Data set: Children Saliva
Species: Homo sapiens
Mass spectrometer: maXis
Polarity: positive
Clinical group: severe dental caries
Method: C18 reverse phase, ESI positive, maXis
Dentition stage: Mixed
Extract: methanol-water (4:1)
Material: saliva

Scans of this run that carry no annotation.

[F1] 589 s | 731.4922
229.2355 [15] 251.0457 [6] 327.1012 [9] 383.1495 [10] 384.1434 [7] 439.1982 [26] 441.0167 [4] 495.2648 [13] 496.2739 [7] 551.3202 [8] 607.3837 [27] 609.4073 [6] 663.4541 [24] 685.4227 [19] 686.3540 [2] 686.4335 [83] 687.4481 [92] 688.4484 [36] 689.4444 [7] 690.2503 [3] 691.1954 [13] 691.4501 [10] 693.2401 [2] 703.4599 [8] 722.3944 [11] 727.4221 [7] 728.4561 [8] 731.4944 [100]

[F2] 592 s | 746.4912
80.0515 [9] 83.0606 [45] 84.0460 [10] 85.0670 [6] 86.0586 [6] 87.0899 [4] 212.1524 [9] 239.0091 [10] 251.0440 [4] 252.0442 [5] 307.1097 [5] 327.0789 [13] 328.0753 [8] 383.1375 [19] 384.1461 [8] 439.1591 [6] 439.1986 [48] 440.2126 [4] 442.2135 [4] 495.2598 [69] 496.2681 [36] 507.2658 [4] 509.2868 [4] 551.3278 [45] 552.3273 [26] 553.3453 [8] 607.3936 [83] 608.3896 [19] 609.2121 [5] 609.4011 [4] 661.5649 [5] 663.4503 [100] 664.4564 [53] 665.4468 [18] 676.9802 [4] 744.4690 [8]

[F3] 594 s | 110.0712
109.0779 [54] 109.8067 [8] 110.0728 [100]

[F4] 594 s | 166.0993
83.0603 [12] 124.0855 [11] 125.0848 [13] 148.1030 [10] 149.0789 [10] 166.0984 [100]

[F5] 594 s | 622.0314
233.0040 [8] 267.9366 [4] 269.9339 [7] 336.9522 [8] 391.9734 [4] 392.0428 [7] 447.2812 [8] 450.0115 [7] 455.9872 [4] 477.9814 [5] 496.0041 [4] 553.0782 [4] 563.0026 [5] 619.5062 [10] 619.9751 [6] 620.4672 [2] 622.0272 [100]

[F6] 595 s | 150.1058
91.0534 [100] 132.0880 [18] 133.0757 [82]

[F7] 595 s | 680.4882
101.0614 [24] 256.9984 [23] 383.3010 [24] 439.2017 [23] 440.1953 [14] 441.2164 [25] 468.2542 [16] 495.2668 [41] 496.2657 [21] 519.5378 [22] 539.4124 [20] 551.3277 [28] 577.3651 [11] 607.3928 [34] 608.3975 [16] 623.3993 [9] 662.3842 [24] 663.4578 [100] 663.5198 [33] 664.4598 [5] 664.4963 [24] 677.4915 [21] 677.5336 [18] 677.6526 [19] 678.4854 [17]

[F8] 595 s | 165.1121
83.0599 [7] 97.0445 [10] 123.0742 [13] 124.0848 [8] 148.0801 [11] 165.1151 [100]

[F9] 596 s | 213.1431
86.0587 [9] 111.0363 [8] 132.9559 [5] 135.1255 [13] 145.0399 [13] 196.1310 [2] 213.1414 [100]

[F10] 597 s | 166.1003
124.0914 [25] 125.0835 [61] 148.0863 [19] 158.1577 [4] 166.1002 [100]

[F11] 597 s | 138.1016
97.0756 [8] 138.1031 [100]

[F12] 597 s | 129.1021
88.0923 [56] 129.1034 [100]

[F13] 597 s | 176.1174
175.0677 [22] 175.0972 [100] 176.0823 [36] 176.1176 [55] 176.1452 [41]

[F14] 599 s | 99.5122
74.9377 [12] 79.0007 [24] 79.9966 [23] 83.9962 [13] 84.9965 [21] 87.0029 [43] 88.0053 [100] 89.0002 [57] 90.0082 [15] 91.0066 [17] 92.9468 [36] 97.0083 [65] 98.0062 [59]

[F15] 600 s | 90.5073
78.0009 [18] 78.9979 [19] 79.9952 [7] 82.9993 [11] 83.9956 [11] 84.9972 [9] 87.0052 [25] 88.0050 [100] 89.0017 [44]

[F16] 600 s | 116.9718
74.9388 [46] 78.9498 [41] 94.9432 [47] 95.9520 [32] 97.0061 [36] 97.9545 [29] 102.9440 [19] 105.9326 [31] 108.9679 [52] 113.9649 [35] 114.9581 [29] 116.9729 [100]

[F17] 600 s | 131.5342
84.9606 [17] 88.0155 [8] 89.9354 [13] 90.9279 [14] 90.9768 [25] 98.9613 [14] 100.0502 [5] 110.1305 [5] 111.0220 [100] 112.0185 [23] 112.9769 [15] 113.9640 [98] 115.9658 [13] 116.9693 [12] 117.9582 [36] 118.9685 [18] 118.9867 [16] 120.9643 [12] 121.9662 [13] 124.9635 [16] 126.9677 [18] 128.9644 [15]
